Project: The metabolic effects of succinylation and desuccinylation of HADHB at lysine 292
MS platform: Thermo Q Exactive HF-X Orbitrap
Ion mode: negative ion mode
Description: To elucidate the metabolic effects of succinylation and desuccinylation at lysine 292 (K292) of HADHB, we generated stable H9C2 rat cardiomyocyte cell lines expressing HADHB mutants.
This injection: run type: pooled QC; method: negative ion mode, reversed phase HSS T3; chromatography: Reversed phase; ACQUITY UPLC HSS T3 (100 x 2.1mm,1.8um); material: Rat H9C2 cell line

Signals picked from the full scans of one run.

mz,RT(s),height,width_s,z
759.1803,205,8.9e5,8,-
416.0520,205,5.5e5,5,-
321.0944,205,5.1e5,6,-
469.2041,205,4.6e5,3,-
87.0108,206,4.3e5,17,-
245.0479,207,1.2e6,13,-
229.0535,207,9.7e5,12,-
138.1337,207,6.1e5,11,-
418.1647,207,4.5e5,13,-
479.1944,208,4.3e6,6,1
138.0552,208,8.6e5,12,-
501.1774,208,5.8e5,7,-
234.1576,208,4.3e5,49,-
189.0762,208,5.8e5,8,-
811.3762,208,5.7e5,3,-
401.2191,208,5.1e5,5,-
182.0813,208,4.4e5,8,-
329.0947,209,4.7e6,11,1
117.0335,209,1.6e6,9,-
285.1031,209,8.2e5,10,-
158.0602,209,6.5e5,15,-
229.1078,209,6.3e5,23,-
456.0896,209,6.3e5,9,-
101.0192,209,5.5e5,17,-
390.1697,209,5.3e5,5,-
89.0427,209,4.3e5,59,-
96.9552,209,4.3e5,5,-
439.0762,210,2.2e6,6,1
385.1292,210,1.7e6,4,1
233.0922,210,7.4e5,8,-
301.0470,210,6.4e5,8,-
482.9598,210,4.7e5,6,-
77.0281,210,4.3e5,8,-
493.0405,211,1.4e6,9,-
128.0399,211,4.7e5,7,-
127.0756,211,2.0e6,10,-
462.1895,211,2.0e6,10,-
288.1269,211,7.9e5,4,-
433.0401,211,6.8e5,9,-
863.4676,212,9.9e5,5,-
564.3010,212,5.7e5,4,-
199.0967,213,4.7e6,8,1
471.0613,213,3.9e6,11,1
703.2077,213,3.6e6,7,1
76.7770,213,2.0e6,11,-
137.0707,213,2.0e6,11,-
455.0868,213,1.8e6,10,-
725.1890,213,1.4e6,9,1
76.7796,213,1.4e6,10,-
427.0704,213,9.0e5,15,-
602.7964,213,7.4e5,5,-
638.3171,213,6.6e5,5,-
128.0529,213,5.6e5,11,-
706.3193,213,5.4e5,5,-
151.0755,213,4.3e5,10,-
409.0585,214,3.0e6,10,1
387.0781,214,1.6e6,10,1
164.0347,214,1.0e6,8,-
706.3899,214,8.4e5,8,-
747.1758,214,8.2e5,7,-
167.0368,214,4.4e5,13,-
431.0404,214,1.5e6,11,-
179.0697,214,1.3e6,6,-
111.0803,214,8.7e5,12,-
547.7922,214,7.3e5,4,-
255.0525,214,7.1e5,7,-
206.0820,215,1.3e6,7,-
195.0643,215,9.6e5,10,-
145.0861,216,3.0e6,7,-
106.0400,216,2.7e6,5,-
441.0835,216,8.3e5,5,-
504.2022,216,6.3e5,7,-
775.4248,216,5.1e5,6,2
213.1491,216,4.5e5,32,-
198.0814,217,1.5e6,7,-
642.2916,217,7.5e5,6,-
96.9627,217,4.7e5,6,-
154.0912,217,3.2e6,8,1
165.0544,217,3.1e6,6,-
270.1165,217,1.2e6,10,-
801.8344,217,6.5e5,5,-
585.7532,217,5.7e5,3,-
274.8872,217,4.8e5,30,-
291.1436,217,4.4e5,4,-
137.0597,217,4.2e5,23,-
236.0928,218,1.9e6,8,-
157.0499,218,1.1e6,14,-
183.0653,218,7.7e5,13,-
253.0739,219,5.1e5,17,-
434.1594,220,3.8e6,6,1
317.1167,220,1.2e6,5,-
198.9171,220,4.9e5,23,-
456.1416,220,4.7e5,4,-
231.1227,220,4.6e5,9,-
120.0445,220,3.6e6,6,-
225.0070,220,2.6e6,5,-
282.9667,220,6.7e5,7,-
226.0069,220,6.0e5,3,-
135.0441,221,5.6e6,7,1
241.1071,221,9.9e5,10,-
479.1600,221,9.7e5,16,-
372.1558,221,7.0e5,7,-
153.0297,221,6.4e5,9,-
278.9940,221,6.4e5,4,-
562.7572,221,4.8e5,5,-
744.8461,221,4.4e5,3,-
175.0970,221,4.3e5,5,-
223.0298,222,5.8e5,7,-
184.9850,222,5.1e5,32,-
94.9895,222,4.7e5,29,-
121.0382,223,5.4e5,9,-
136.0155,223,2.9e6,6,-
207.0110,223,2.4e6,11,-
163.0390,223,1.6e6,8,-
445.6732,223,1.5e6,6,2
892.3495,223,1.0e6,7,1
119.0490,223,5.2e5,10,-
271.1185,223,4.6e5,16,-
187.0059,224,4.4e6,11,-
501.1818,224,1.6e6,5,1
792.9038,224,7.0e5,5,2
152.8827,224,4.5e5,23,-
83.0241,225,2.7e6,3,-
106.0402,225,1.4e6,4,-
476.1683,225,1.2e6,8,-
136.0393,225,1.0e6,7,-
146.0238,225,8.6e5,15,-
294.4800,226,5.7e5,62,-
170.0443,226,4.4e5,99,-
141.0288,226,4.4e5,17,-
438.1348,226,1.9e6,9,1
181.0089,226,6.4e5,16,-
631.2690,226,6.4e5,7,-
236.9307,226,4.6e5,25,-
212.8863,226,4.6e5,32,-
202.0900,227,2.1e6,5,-
243.1237,227,6.0e5,31,-
127.0004,227,4.9e5,18,-
558.9004,227,4.3e5,26,-
513.1554,228,1.3e6,10,1
179.0340,228,1.2e6,52,-
255.0089,229,1.1e6,5,-
228.0690,229,1.0e6,9,-
538.1462,229,7.7e5,5,-
181.0502,229,5.2e5,16,-
385.6653,229,5.1e5,6,-
230.9649,229,4.9e5,4,-
93.0336,229,3.6e6,9,1
204.0661,229,1.3e6,8,-
177.0549,230,1.3e6,6,-
197.0810,230,5.7e5,26,-
367.1735,230,5.0e5,3,-
180.0658,230,4.5e5,14,-
169.0500,230,4.3e5,17,-
688.6037,231,1.2e6,5,3
211.0967,231,1.1e6,20,-
174.9458,231,6.0e5,16,-
257.2387,231,5.1e5,23,-
288.1268,232,2.5e6,5,-
375.1292,232,4.8e5,4,-
149.0962,232,4.5e5,7,-
218.1028,232,4.3e5,15,-
123.0443,232,1.5e6,7,-
151.0247,232,1.4e6,7,-
193.0863,232,9.6e5,7,-
424.1537,232,6.5e5,7,-
164.8351,232,6.0e5,31,-
198.9747,232,5.7e5,29,-
456.1806,232,4.6e5,3,-
187.0607,232,4.5e5,30,-
272.0885,232,4.4e5,21,-
200.1288,233,9.9e5,7,-
217.1070,233,7.2e5,17,-
154.0135,233,5.5e5,12,-
197.8074,233,4.9e5,26,-
145.0860,234,2.7e6,9,-
408.1230,234,1.1e6,10,-
253.2171,234,6.2e5,90,-
163.0756,234,5.8e5,42,-
146.9649,234,4.6e5,27,-
131.0704,235,4.2e6,8,-
217.0022,235,3.0e6,80,-
261.1343,235,8.2e5,6,-
225.1122,235,7.9e5,16,-
302.5326,235,7.6e5,14,-
366.0732,235,5.8e5,7,-
338.0473,235,5.3e5,13,-
227.0920,235,4.7e5,23,-
171.0932,235,4.4e5,9,-
473.0048,235,1.8e6,11,-
356.0483,235,1.2e6,10,-
239.0907,235,9.6e5,13,-
352.9978,235,8.6e5,10,-
88.2645,235,6.7e5,11,-
282.9668,235,5.9e5,14,-
117.0739,235,5.0e5,15,-
175.0966,235,4.6e5,8,-
194.9876,235,4.5e5,19,-
388.1531,235,4.2e5,7,-
494.1629,236,1.2e6,6,-
